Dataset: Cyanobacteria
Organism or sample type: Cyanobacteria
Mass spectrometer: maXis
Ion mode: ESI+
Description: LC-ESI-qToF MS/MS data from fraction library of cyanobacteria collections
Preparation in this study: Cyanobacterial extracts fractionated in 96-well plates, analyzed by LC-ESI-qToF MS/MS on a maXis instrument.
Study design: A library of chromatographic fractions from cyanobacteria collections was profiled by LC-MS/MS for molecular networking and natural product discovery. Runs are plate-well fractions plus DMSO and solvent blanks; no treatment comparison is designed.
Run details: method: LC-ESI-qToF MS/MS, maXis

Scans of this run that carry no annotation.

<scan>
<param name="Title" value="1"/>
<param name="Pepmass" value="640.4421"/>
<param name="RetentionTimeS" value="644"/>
<m_z>168.063 193.197 226.952 228.964 283.256 311.215 414.282 573.414 606.382 631.968 637.414 637.513 638.672 640.444</m_z>
<height>4 6 5 4 5 4 11 4 4 4 4 5 4 100</height>
</scan>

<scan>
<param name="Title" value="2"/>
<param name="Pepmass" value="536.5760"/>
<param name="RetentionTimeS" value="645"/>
<m_z>142.063 200.946 202.109 226.950 284.292 326.309 366.909 372.168 438.497 492.547 521.595 533.343 534.156 536.578</m_z>
<height>12 9 9 8 10 11 9 9 14 16 10 11 10 100</height>
</scan>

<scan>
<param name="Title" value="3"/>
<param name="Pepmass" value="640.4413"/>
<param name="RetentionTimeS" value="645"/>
<m_z>226.948 247.189 272.201 316.156 414.283 415.296 447.897 465.135 472.896 507.132 629.955 637.963 638.415 640.443</m_z>
<height>5 3 3 3 8 5 3 3 3 3 3 7 3 100</height>
</scan>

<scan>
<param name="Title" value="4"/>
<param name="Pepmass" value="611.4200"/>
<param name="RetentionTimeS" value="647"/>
<m_z>181.155 184.889 226.952 243.152 282.323 315.237 336.924 340.189 370.739 472.903 568.475 583.518 585.846 611.418</m_z>
<height>15 18 14 15 18 13 22 15 16 26 13 15 16 100</height>
</scan>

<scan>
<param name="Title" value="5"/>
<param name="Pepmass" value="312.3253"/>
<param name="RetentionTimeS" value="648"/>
<m_z>98.093 106.950 144.031 226.950 253.828 267.289 308.899 310.128 310.309 310.359 312.324</m_z>
<height>13 10 8 12 11 7 8 7 6 8 100</height>
</scan>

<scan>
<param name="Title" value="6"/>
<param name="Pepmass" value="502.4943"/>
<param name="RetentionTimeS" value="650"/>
<m_z>205.145 211.197 226.953 252.873 320.862 321.875 321.985 371.172 430.243 481.163 500.144 500.405 500.517 502.492</m_z>
<height>6 6 17 6 10 7 6 5 7 6 6 6 11 100</height>
</scan>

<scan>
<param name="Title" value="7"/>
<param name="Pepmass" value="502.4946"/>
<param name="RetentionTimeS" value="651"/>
<m_z>158.962 184.891 210.117 226.952 227.952 280.277 320.863 321.862 388.852 430.920 472.268 500.357 500.517 502.496</m_z>
<height>7 10 6 20 9 5 10 5 6 8 6 10 17 100</height>
</scan>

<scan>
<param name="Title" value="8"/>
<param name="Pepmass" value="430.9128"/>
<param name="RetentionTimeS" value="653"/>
<m_z>90.976 145.860 158.963 161.016 182.903 184.885 226.952 227.021 275.316 362.927 364.215 428.236 429.249 429.314</m_z>
<height>11 9 22 6 6 6 100 8 6 14 8 10 7 16</height>
</scan>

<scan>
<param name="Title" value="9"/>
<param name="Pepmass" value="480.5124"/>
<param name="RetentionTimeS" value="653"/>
<m_z>158.965 210.224 226.956 228.240 238.250 256.261 284.286 326.339 342.863 410.749 440.691 462.497 478.187 480.513</m_z>
<height>4 4 4 4 4 10 5 4 3 5 4 5 4 100</height>
</scan>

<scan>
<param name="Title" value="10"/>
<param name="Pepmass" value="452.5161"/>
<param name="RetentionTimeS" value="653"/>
<m_z>133.100 146.124 158.970 188.981 205.057 218.919 247.099 281.285 283.270 338.880 371.164 387.131 388.864 452.521</m_z>
<height>8 10 7 7 9 7 7 8 7 7 7 9 7 100</height>
</scan>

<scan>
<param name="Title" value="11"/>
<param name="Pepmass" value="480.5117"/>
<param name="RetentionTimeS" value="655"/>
<m_z>158.962 228.230 244.942 256.262 263.122 298.312 369.789 413.268 447.079 457.098 460.315 477.125 478.499 480.512</m_z>
<height>3 5 3 13 3 3 2 3 3 2 4 2 3 100</height>
</scan>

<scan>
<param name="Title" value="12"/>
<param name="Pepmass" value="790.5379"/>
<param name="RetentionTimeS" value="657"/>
<m_z>109.109 221.001 226.951 247.092 319.960 362.924 363.278 427.251 452.201 542.949 651.883 772.530 788.610 790.540</m_z>
<height>11 13 19 11 9 10 9 11 9 10 10 14 10 100</height>
</scan>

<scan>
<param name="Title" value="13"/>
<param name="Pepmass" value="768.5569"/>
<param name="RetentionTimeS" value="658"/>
<m_z>158.964 174.945 226.951 362.925 430.913 481.516 498.903 566.888 592.526 593.528 594.539 634.880 702.859 768.558</m_z>
<height>4 3 15 7 9 3 8 6 30 4 4 6 4 100</height>
</scan>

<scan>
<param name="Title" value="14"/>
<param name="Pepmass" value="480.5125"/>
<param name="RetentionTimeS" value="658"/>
<m_z>158.962 199.029 228.229 233.889 256.263 284.292 354.683 416.933 420.888 436.847 441.305 477.346 478.536 480.513</m_z>
<height>4 4 7 5 13 5 5 6 4 5 5 4 5 100</height>
</scan>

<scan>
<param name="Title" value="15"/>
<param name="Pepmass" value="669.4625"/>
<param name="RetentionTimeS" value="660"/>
<m_z>226.950 232.911 283.265 290.248 304.258 362.923 394.202 430.913 498.907 632.430 634.448 666.430 667.493 669.465</m_z>
<height>12 3 3 4 3 6 3 3 3 3 5 3 6 100</height>
</scan>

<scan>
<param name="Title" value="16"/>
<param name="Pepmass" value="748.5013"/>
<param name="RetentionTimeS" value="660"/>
<m_z>266.288 286.277 469.276 470.277 519.297 520.297 570.542 571.550 709.382 710.380 711.382 746.581 746.848 748.501</m_z>
<height>11 11 23 10 14 14 25 9 22 14 16 9 17 100</height>
</scan>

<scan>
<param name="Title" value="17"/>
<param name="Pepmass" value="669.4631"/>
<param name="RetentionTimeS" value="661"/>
<m_z>157.079 226.952 267.282 279.227 318.272 362.923 597.477 632.423 634.447 646.398 658.494 666.989 667.495 669.465</m_z>
<height>3 5 3 3 3 6 4 4 7 3 4 9 5 100</height>
</scan>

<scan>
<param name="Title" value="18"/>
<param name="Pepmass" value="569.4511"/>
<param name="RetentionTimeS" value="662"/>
<m_z>133.118 158.969 217.915 226.841 226.949 294.938 362.929 363.926 430.917 431.921 559.487 566.623 567.630 569.452</m_z>
<height>11 22 11 10 76 20 42 13 29 18 10 12 12 100</height>
</scan>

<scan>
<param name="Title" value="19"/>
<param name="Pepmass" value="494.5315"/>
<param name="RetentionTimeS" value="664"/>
<m_z>144.139 156.984 158.964 188.098 208.881 226.955 253.037 257.264 318.773 318.801 429.224 455.311 492.309 494.530</m_z>
<height>10 9 9 9 10 33 8 11 10 10 9 9 9 100</height>
</scan>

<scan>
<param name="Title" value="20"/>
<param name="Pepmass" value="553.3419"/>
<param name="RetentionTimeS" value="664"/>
<m_z>226.955 385.155 441.215 442.218 443.226 455.308 497.278 498.283 499.294 499.337 550.623 551.275 551.366 551.628</m_z>
<height>4 8 14 9 5 4 100 33 7 4 6 4 21 11</height>
</scan>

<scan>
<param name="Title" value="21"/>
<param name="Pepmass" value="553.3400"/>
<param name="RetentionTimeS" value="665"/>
<m_z>226.951 385.150 441.215 442.219 497.278 498.283 498.854 499.286 550.625 551.358 551.632</m_z>
<height>2 2 13 6 100 40 3 14 8 4 7</height>
</scan>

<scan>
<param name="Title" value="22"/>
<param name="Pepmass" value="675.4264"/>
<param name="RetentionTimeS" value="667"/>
<m_z>125.937 187.084 200.044 232.904 270.981 362.922 478.260 495.333 520.263 560.466 656.382 672.428 673.435 675.419</m_z>
<height>9 9 8 17 9 13 9 10 11 9 9 21 12 100</height>
</scan>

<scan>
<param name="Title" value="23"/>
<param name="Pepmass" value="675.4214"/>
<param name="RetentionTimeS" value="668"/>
<m_z>147.131 184.889 232.905 336.942 378.910 380.387 404.919 447.913 640.442 672.424 672.518 673.427 673.472 675.424</m_z>
<height>12 11 15 11 11 12 13 13 12 18 16 13 11 100</height>
</scan>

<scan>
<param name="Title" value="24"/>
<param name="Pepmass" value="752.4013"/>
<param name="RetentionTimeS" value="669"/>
<m_z>158.971 226.955 289.175 319.167 371.176 706.455 709.381 710.384 711.380 712.381 748.507 748.838 749.536 750.528</m_z>
<height>11 20 9 9 10 10 100 38 59 16 10 9 32 13</height>
</scan>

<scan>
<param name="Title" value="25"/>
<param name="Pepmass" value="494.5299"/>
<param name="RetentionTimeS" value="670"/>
<m_z>158.960 220.940 226.951 256.266 288.924 344.725 362.932 385.023 430.911 437.492 460.773 490.527 492.555 494.529</m_z>
<height>8 7 38 9 18 8 8 8 9 7 9 7 8 100</height>
</scan>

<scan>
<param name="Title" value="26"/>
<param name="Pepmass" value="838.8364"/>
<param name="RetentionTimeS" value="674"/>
<m_z>158.966 226.951 227.957 362.932 430.914 438.498 498.907 566.885 585.451 634.409 634.878 635.426 702.867 770.397</m_z>
<height>14 100 13 20 20 13 22 31 10 17 21 16 24 10</height>
</scan>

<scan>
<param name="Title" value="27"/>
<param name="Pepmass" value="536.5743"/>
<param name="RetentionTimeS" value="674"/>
<m_z>142.942 226.953 284.222 284.293 317.889 330.807 340.379 456.732 492.540 494.550 495.529 504.306 533.554 536.577</m_z>
<height>7 8 7 10 8 8 7 7 11 13 7 9 8 100</height>
</scan>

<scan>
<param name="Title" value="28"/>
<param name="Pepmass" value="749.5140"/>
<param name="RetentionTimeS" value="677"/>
<m_z>226.955 243.173 362.932 694.368 709.377 710.381 711.383 712.381 713.385 745.565 746.849 747.851 747.900 749.518</m_z>
<height>14 10 13 14 100 40 31 21 11 11 40 19 14 99</height>
</scan>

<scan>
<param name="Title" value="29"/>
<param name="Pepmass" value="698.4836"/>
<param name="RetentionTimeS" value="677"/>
<m_z>226.952 288.919 312.297 424.894 430.914 492.899 498.893 532.966 566.886 634.399 695.536 696.531 696.723 698.487</m_z>
<height>49 19 11 12 53 13 14 11 21 15 11 12 12 100</height>
</scan>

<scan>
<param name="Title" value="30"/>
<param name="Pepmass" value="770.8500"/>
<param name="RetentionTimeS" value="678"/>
<m_z>158.963 226.951 294.938 362.926 430.915 474.078 498.901 566.885 592.518 634.410 634.876 635.404 702.393 768.546</m_z>
<height>34 100 18 49 54 13 65 35 15 16 32 14 15 32</height>
</scan>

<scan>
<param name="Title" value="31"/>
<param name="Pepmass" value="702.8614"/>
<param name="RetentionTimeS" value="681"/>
<m_z>158.964 226.951 362.928 430.914 498.898 532.267 566.891 634.414 669.467 698.472 698.984 699.487 699.985 700.502</m_z>
<height>40 51 22 100 26 15 28 9 11 17 100 60 23 19</height>
</scan>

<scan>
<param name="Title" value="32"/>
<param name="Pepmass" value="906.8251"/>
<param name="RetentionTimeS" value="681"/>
<m_z>158.965 226.951 294.935 329.105 362.918 430.917 498.899 566.891 634.875 702.860 770.843 838.851 903.679 903.763</m_z>
<height>17 100 11 13 14 17 11 15 16 26 14 12 11 10</height>
</scan>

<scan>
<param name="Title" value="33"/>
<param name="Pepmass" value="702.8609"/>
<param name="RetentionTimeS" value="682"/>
<m_z>125.936 158.964 226.952 294.934 354.900 362.925 430.914 498.899 566.890 635.400 698.983 699.490 699.989 700.500</m_z>
<height>9 26 63 15 9 48 100 16 11 9 48 62 48 23</height>
</scan>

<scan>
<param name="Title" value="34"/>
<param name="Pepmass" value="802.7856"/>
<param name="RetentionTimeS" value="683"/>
<m_z>104.009 146.114 158.966 226.952 226.985 294.946 301.005 362.925 369.277 430.916 498.894 559.370 566.885 635.401</m_z>
<height>9 9 15 100 12 10 9 19 9 25 29 10 18 14</height>
</scan>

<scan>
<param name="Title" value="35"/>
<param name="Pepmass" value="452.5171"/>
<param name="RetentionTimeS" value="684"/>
<m_z>112.986 200.230 227.840 254.285 256.300 299.146 360.885 370.394 373.114 383.264 413.270 449.691 450.857 452.517</m_z>
<height>2 2 3 2 3 2 2 2 3 2 2 2 3 100</height>
</scan>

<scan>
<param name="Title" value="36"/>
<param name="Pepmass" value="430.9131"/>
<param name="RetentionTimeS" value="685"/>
<m_z>148.964 158.964 224.953 226.951 227.948 242.259 252.881 320.865 362.270 428.750 429.169 429.273 429.323 429.367</m_z>
<height>5 13 4 100 6 6 6 5 5 6 6 4 9 5</height>
</scan>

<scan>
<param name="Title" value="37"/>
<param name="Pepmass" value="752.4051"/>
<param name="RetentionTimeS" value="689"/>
<m_z>132.071 158.968 201.160 545.423 653.308 693.340 709.376 710.385 711.374 712.385 713.387 748.542 749.506 750.513</m_z>
<height>12 10 8 11 11 16 100 51 56 23 10 10 11 26</height>
</scan>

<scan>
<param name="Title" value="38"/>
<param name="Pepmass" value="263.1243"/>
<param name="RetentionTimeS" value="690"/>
<m_z>123.920 125.094 131.025 136.112 165.872 179.080 197.886 244.170 261.129 263.123</m_z>
<height>7 11 9 8 7 8 8 8 59 100</height>
</scan>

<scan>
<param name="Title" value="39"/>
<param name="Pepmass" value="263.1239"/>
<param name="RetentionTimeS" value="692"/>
<m_z>146.943 219.857 220.866 229.848 233.902 242.870 246.152 252.863 257.877 261.132 263.125</m_z>
<height>6 4 6 5 8 5 7 5 5 73 100</height>
</scan>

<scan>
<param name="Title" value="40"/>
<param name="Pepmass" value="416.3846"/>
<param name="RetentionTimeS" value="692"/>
<m_z>290.988 302.055 304.866 345.161 372.175 384.204 413.286 413.326 414.289 414.392 416.386</m_z>
<height>6 8 7 8 11 9 6 4 21 7 100</height>
</scan>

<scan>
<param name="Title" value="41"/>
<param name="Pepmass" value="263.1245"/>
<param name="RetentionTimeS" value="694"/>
<m_z>127.110 129.987 130.084 137.831 201.132 204.871 229.850 233.804 242.867 252.865 260.256 261.130 263.125</m_z>
<height>4 7 4 6 5 7 4 5 4 5 4 67 100</height>
</scan>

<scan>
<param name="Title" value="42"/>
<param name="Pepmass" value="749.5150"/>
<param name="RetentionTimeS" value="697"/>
<m_z>241.061 311.256 469.274 495.290 496.291 576.531 587.460 694.340 709.376 710.383 711.378 746.842 747.848 749.515</m_z>
<height>4 10 3 17 10 6 3 4 24 12 10 8 9 100</height>
</scan>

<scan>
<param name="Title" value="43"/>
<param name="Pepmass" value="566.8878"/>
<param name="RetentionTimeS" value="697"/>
<m_z>158.964 226.951 282.316 283.318 294.939 311.257 362.928 363.926 430.914 431.917 563.404 564.403 564.659 565.387</m_z>
<height>46 100 12 23 25 15 45 19 41 16 24 14 16 16</height>
</scan>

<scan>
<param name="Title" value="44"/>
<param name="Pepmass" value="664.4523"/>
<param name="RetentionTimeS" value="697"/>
<m_z>226.951 311.303 321.899 362.924 383.174 387.099 420.214 430.906 482.787 649.700 661.445 662.439 662.733 664.454</m_z>
<height>44 11 11 35 12 11 13 12 12 13 16 47 18 100</height>
</scan>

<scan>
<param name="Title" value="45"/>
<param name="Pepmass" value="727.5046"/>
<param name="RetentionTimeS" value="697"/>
<m_z>226.949 272.700 430.918 536.541 554.540 592.802 661.425 662.445 685.433 686.439 723.494 725.506 725.565 727.503</m_z>
<height>12 11 12 11 12 12 9 13 100 63 11 10 12 65</height>
</scan>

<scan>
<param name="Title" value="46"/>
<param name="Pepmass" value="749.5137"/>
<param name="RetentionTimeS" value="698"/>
<m_z>226.952 447.906 495.293 496.297 576.529 685.357 709.382 710.389 711.380 712.381 746.851 747.542 747.851 749.518</m_z>
<height>6 4 19 7 6 4 31 13 14 5 15 6 5 100</height>
</scan>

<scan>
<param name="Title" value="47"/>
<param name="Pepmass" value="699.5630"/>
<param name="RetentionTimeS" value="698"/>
<m_z>158.964 226.952 294.945 362.929 401.312 430.913 444.338 493.126 566.887 630.412 632.420 697.306 697.390 699.565</m_z>
<height>19 39 9 13 29 45 7 8 19 17 8 8 9 100</height>
</scan>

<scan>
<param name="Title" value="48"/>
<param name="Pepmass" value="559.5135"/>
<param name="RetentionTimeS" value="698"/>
<m_z>158.961 216.921 218.915 226.951 286.909 354.889 357.145 422.956 524.361 556.314 557.291 557.427 557.582 559.515</m_z>
<height>7 7 9 12 7 8 7 7 8 9 9 13 7 100</height>
</scan>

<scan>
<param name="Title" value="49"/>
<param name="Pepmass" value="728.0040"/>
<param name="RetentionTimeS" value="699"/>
<m_z>158.969 226.950 258.111 536.537 554.555 662.437 663.431 685.432 686.437 687.441 724.490 725.515 725.584 728.010</m_z>
<height>5 7 5 10 10 11 5 100 50 24 8 7 13 25</height>
</scan>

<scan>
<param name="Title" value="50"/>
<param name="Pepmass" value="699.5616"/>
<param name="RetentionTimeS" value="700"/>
<m_z>158.964 226.951 362.928 401.314 402.321 430.917 498.896 563.401 630.414 631.419 632.423 636.421 679.426 699.561</m_z>
<height>11 100 18 16 15 79 22 11 21 13 38 12 10 62</height>
</scan>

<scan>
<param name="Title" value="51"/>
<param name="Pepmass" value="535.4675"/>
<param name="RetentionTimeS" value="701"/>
<m_z>200.954 226.950 298.273 318.791 361.858 396.996 398.361 450.752 532.354 532.550 532.861 533.539 533.575 535.470</m_z>
<height>5 7 8 5 4 4 5 5 7 11 5 7 4 100</height>
</scan>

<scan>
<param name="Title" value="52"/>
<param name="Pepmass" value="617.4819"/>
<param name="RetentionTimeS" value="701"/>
<m_z>151.062 158.965 224.116 320.249 371.317 389.274 390.285 411.107 515.440 584.369 613.878 614.385 615.474 617.486</m_z>
<height>9 17 13 9 13 28 14 11 11 9 13 13 31 100</height>
</scan>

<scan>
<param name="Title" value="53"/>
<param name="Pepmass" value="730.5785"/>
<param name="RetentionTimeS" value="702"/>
<m_z>158.966 226.952 536.541 554.546 662.444 664.452 685.437 686.439 687.444 688.447 727.508 728.008 728.513 729.006</m_z>
<height>8 10 7 7 8 15 78 100 28 9 38 49 41 14</height>
</scan>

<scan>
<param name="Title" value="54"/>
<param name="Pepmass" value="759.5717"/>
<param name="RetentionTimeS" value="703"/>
<m_z>226.948 226.982 464.505 621.429 647.449 648.459 727.508 728.009 728.505 756.833 757.463 757.529 757.667 759.574</m_z>
<height>11 7 6 11 31 8 13 13 15 7 7 12 6 100</height>
</scan>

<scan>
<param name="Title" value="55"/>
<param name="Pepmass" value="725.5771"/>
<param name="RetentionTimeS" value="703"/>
<m_z>226.954 427.332 443.321 685.435 685.541 686.438 687.442 723.501 725.574</m_z>
<height>3 2 2 100 2 54 11 6 9</height>
</scan>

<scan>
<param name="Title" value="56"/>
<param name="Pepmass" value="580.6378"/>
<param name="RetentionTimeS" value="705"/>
<m_z>226.951 254.288 255.295 268.299 282.319 330.204 430.921 492.552 494.555 509.868 538.582 578.607 578.669 580.637</m_z>
<height>53 39 25 26 43 26 29 39 27 25 25 55 39 100</height>
</scan>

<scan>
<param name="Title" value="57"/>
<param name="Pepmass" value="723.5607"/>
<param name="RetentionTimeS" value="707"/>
<m_z>427.332 428.327 441.308 442.317 466.536 483.298 685.433 686.436 687.443 719.829 720.611 720.828 721.428 723.564</m_z>
<height>24 8 7 8 12 8 100 53 12 7 6 7 6 70</height>
</scan>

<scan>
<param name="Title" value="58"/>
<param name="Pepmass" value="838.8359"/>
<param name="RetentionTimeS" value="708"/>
<m_z>158.965 187.092 226.950 430.912 430.989 466.535 497.300 566.884 567.899 634.869 636.416 702.863 703.886 775.534</m_z>
<height>18 8 100 15 8 8 9 21 8 20 8 25 10 17</height>
</scan>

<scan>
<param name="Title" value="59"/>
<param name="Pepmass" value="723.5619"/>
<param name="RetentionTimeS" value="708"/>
<m_z>119.092 179.008 427.324 441.304 466.528 658.445 685.432 686.435 687.441 719.479 719.809 720.429 721.477 723.563</m_z>
<height>6 7 14 24 9 7 85 23 9 6 9 14 12 100</height>
</scan>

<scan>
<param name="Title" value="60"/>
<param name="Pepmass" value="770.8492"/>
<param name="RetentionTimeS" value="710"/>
<m_z>158.963 159.967 226.952 294.939 362.928 430.916 497.308 498.905 566.890 633.501 634.878 703.398 767.100 767.637</m_z>
<height>39 10 100 26 26 20 14 40 42 11 14 10 10 11</height>
</scan>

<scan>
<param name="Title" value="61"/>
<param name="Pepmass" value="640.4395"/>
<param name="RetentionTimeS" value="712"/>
<m_z>190.903 206.141 216.063 226.949 308.253 497.281 498.567 606.892 620.447 624.457 637.325 637.410 637.519 640.440</m_z>
<height>22 22 26 51 26 52 23 25 24 44 30 41 23 100</height>
</scan>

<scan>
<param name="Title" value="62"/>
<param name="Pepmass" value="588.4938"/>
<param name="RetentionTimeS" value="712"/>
<m_z>115.079 237.213 247.061 251.166 315.106 373.275 456.842 495.319 585.268 586.331 586.543 586.867 586.973 588.493</m_z>
<height>5 5 5 4 4 4 8 5 5 8 7 5 4 100</height>
</scan>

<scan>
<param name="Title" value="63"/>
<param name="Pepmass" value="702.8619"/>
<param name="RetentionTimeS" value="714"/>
<m_z>158.966 226.952 362.928 430.914 466.536 498.905 566.892 568.883 664.466 699.487 700.418 700.497 700.543 702.870</m_z>
<height>19 46 37 100 15 31 33 10 15 24 17 12 13 11</height>
</scan>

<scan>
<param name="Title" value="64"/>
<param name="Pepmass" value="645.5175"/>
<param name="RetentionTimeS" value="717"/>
<m_z>226.952 246.723 371.166 373.280 374.283 376.874 578.495 642.414 642.477 643.407 643.474 643.533 643.955 645.516</m_z>
<height>16 8 11 67 24 8 12 19 11 9 13 8 9 100</height>
</scan>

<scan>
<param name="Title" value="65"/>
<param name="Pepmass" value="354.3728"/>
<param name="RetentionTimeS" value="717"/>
<m_z>116.112 132.098 158.964 179.189 181.117 187.059 216.919 226.948 257.730 270.306 277.177 336.370 352.250 354.372</m_z>
<height>5 6 5 5 5 6 8 8 5 5 4 5 5 100</height>
</scan>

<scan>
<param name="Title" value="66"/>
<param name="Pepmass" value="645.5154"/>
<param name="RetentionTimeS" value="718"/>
<m_z>373.283 374.285 375.269 540.790 574.367 578.510 592.986 642.220 642.471 642.637 642.916 643.414 643.485 645.515</m_z>
<height>81 20 10 10 11 15 10 11 17 11 10 22 16 100</height>
</scan>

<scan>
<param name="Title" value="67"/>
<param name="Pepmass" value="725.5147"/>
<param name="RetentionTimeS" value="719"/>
<m_z>226.952 441.301 497.311 588.496 589.501 657.427 658.448 659.452 685.438 686.436 723.500 723.556 723.620 725.518</m_z>
<height>11 12 12 25 15 11 25 11 55 31 20 12 11 100</height>
</scan>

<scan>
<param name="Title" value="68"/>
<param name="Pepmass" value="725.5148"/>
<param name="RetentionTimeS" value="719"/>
<m_z>226.954 497.305 588.497 589.501 658.449 659.449 685.433 686.435 687.436 721.474 722.456 723.499 723.571 725.516</m_z>
<height>18 21 43 11 14 14 48 33 15 10 11 13 19 100</height>
</scan>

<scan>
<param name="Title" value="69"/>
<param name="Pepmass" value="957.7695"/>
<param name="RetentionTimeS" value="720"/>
<m_z>226.949 359.287 430.917 452.512 453.521 498.911 620.419 657.483 659.522 661.522 722.470 770.889 953.729 957.773</m_z>
<height>35 11 11 13 18 10 13 15 13 12 10 12 13 100</height>
</scan>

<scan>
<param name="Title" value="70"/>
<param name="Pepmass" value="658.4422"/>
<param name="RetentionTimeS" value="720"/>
<m_z>226.951 285.117 315.250 358.262 398.841 433.302 568.283 588.493 589.496 610.488 655.468 655.585 656.382 658.443</m_z>
<height>17 8 7 8 9 7 7 58 24 7 7 7 8 100</height>
</scan>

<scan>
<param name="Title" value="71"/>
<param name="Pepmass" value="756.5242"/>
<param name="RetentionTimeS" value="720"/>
<m_z>226.955 359.227 501.360 620.505 621.429 622.423 647.455 685.453 688.421 706.435 711.384 753.448 754.659 756.532</m_z>
<height>58 53 45 47 45 46 60 50 66 47 76 46 58 100</height>
</scan>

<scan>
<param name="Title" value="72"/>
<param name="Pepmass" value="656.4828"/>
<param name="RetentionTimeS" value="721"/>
<m_z>158.962 226.951 264.136 389.043 505.146 557.741 588.498 589.497 590.498 591.506 607.258 653.461 654.432 654.676</m_z>
<height>9 15 9 10 8 8 100 55 12 10 8 11 8 13</height>
</scan>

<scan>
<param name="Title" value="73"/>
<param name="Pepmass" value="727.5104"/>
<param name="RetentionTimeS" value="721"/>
<m_z>226.950 362.931 588.498 589.495 590.510 658.445 660.471 664.459 685.434 686.434 687.438 724.546 725.518 727.510</m_z>
<height>14 12 48 23 13 35 11 23 100 55 17 14 24 80</height>
</scan>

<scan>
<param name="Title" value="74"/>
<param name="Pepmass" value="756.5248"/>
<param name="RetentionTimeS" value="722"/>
<m_z>216.955 226.948 310.944 430.911 551.499 609.025 620.429 621.436 647.443 711.375 712.384 727.497 754.510 756.527</m_z>
<height>15 39 16 16 15 16 30 21 34 29 20 28 20 100</height>
</scan>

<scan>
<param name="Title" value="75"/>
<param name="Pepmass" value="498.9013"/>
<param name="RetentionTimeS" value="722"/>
<m_z>90.974 158.964 160.971 223.952 226.952 227.954 294.938 298.913 362.928 363.924 431.962 495.839 496.342 496.548</m_z>
<height>5 7 4 4 100 7 6 4 8 4 5 12 9 6</height>
</scan>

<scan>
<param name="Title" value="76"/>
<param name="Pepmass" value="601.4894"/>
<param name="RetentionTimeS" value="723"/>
<m_z>175.960 197.970 226.953 346.275 359.268 360.267 387.303 430.925 473.412 566.882 599.372 599.487 599.907 601.492</m_z>
<height>10 10 39 11 59 23 17 13 10 15 11 11 9 100</height>
</scan>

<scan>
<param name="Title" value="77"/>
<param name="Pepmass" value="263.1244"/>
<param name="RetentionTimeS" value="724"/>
<m_z>81.034 158.960 180.992 227.846 233.105 242.869 248.089 248.117 259.144 259.288 261.034 261.133 261.176 263.126</m_z>
<height>8 5 6 5 6 7 7 5 5 5 6 85 5 100</height>
</scan>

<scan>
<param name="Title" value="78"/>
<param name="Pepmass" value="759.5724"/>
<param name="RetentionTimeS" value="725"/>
<m_z>226.949 420.886 430.917 522.599 535.337 584.412 620.435 647.446 648.455 756.530 757.032 757.531 758.033 759.578</m_z>
<height>13 8 8 8 7 7 10 26 12 54 56 28 11 100</height>
</scan>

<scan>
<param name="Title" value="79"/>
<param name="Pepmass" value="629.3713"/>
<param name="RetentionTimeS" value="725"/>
<m_z>218.927 226.956 292.967 328.957 340.365 349.244 351.292 430.918 579.349 586.536 588.494 625.640 627.513 629.376</m_z>
<height>8 13 8 9 9 9 13 13 8 12 9 10 16 100</height>
</scan>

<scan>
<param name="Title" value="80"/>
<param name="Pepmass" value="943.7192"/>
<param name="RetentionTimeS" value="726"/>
<m_z>226.952 362.929 430.917 438.510 508.556 595.849 634.876 668.516 811.466 940.715 941.609 941.698 941.740 943.721</m_z>
<height>38 14 11 14 19 11 15 11 11 19 10 21 20 100</height>
</scan>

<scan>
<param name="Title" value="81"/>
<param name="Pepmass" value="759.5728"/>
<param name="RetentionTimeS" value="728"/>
<m_z>226.951 323.247 352.905 535.322 620.431 621.428 647.448 648.456 690.425 756.529 757.030 757.528 758.036 759.577</m_z>
<height>25 9 13 14 18 12 31 16 10 100 69 71 27 81</height>
</scan>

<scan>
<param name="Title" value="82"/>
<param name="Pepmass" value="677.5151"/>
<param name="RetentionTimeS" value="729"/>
<m_z>207.108 226.949 304.901 311.068 372.161 373.284 374.285 388.874 466.532 467.536 607.395 674.443 675.438 677.524</m_z>
<height>7 11 8 7 7 34 11 7 12 10 9 33 18 100</height>
</scan>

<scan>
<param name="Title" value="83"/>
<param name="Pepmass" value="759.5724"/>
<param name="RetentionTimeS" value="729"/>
<m_z>158.965 216.921 226.953 466.539 556.858 622.530 647.443 648.465 727.505 756.529 757.029 757.529 758.037 759.578</m_z>
<height>13 14 22 12 12 11 20 13 13 94 100 49 39 75</height>
</scan>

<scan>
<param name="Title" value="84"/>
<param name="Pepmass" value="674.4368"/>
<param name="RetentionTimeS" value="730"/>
<m_z>158.965 163.049 199.147 226.951 228.266 327.219 371.156 373.284 374.287 466.535 602.507 645.491 672.534 674.437</m_z>
<height>8 10 9 9 8 9 8 100 23 8 11 10 12 39</height>
</scan>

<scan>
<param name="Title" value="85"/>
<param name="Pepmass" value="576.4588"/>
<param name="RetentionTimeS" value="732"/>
<m_z>115.083 158.965 225.111 226.915 226.951 263.127 305.178 338.359 493.549 494.553 540.354 560.318 573.401 576.463</m_z>
<height>10 12 12 10 9 10 10 11 10 12 11 9 14 100</height>
</scan>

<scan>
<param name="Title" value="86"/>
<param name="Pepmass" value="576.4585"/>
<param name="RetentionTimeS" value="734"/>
<m_z>226.952 234.038 263.167 282.323 284.301 352.900 371.159 447.905 500.959 508.137 509.138 573.396 573.576 576.458</m_z>
<height>6 4 4 4 4 4 9 4 4 4 4 7 4 100</height>
</scan>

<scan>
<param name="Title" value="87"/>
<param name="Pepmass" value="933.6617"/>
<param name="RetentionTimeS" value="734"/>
<m_z>226.952 243.940 369.283 430.921 466.535 664.441 665.469 725.474 727.512 794.437 801.643 864.510 897.018 933.658</m_z>
<height>26 9 9 12 10 10 9 10 11 11 9 8 8 100</height>
</scan>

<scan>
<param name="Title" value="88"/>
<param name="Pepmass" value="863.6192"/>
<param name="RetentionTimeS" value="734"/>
<m_z>226.949 284.902 320.866 392.279 399.286 430.910 556.796 591.300 659.446 660.458 725.510 726.513 827.025 863.618</m_z>
<height>28 12 16 12 12 16 12 14 14 14 14 19 11 100</height>
</scan>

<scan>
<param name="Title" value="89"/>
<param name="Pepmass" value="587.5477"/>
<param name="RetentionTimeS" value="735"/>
<m_z>158.964 174.121 214.150 243.949 312.148 317.154 333.232 473.072 517.283 555.353 584.400 584.886 585.495 587.546</m_z>
<height>8 8 11 8 8 7 8 8 8 8 11 8 8 100</height>
</scan>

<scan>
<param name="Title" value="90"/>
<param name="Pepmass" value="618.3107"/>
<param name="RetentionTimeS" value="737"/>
<m_z>315.057 316.057 317.055 333.065 334.073 335.066 521.223 522.227 523.223 563.249 577.285 578.290 579.285 580.291</m_z>
<height>80 26 50 75 31 59 69 29 31 16 100 25 25 20</height>
</scan>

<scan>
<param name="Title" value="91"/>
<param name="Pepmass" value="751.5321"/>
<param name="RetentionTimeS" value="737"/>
<m_z>158.962 158.984 226.955 272.197 470.275 497.308 707.540 709.379 710.386 711.376 712.378 746.860 747.846 751.528</m_z>
<height>10 13 21 10 17 20 10 100 26 46 15 10 17 81</height>
</scan>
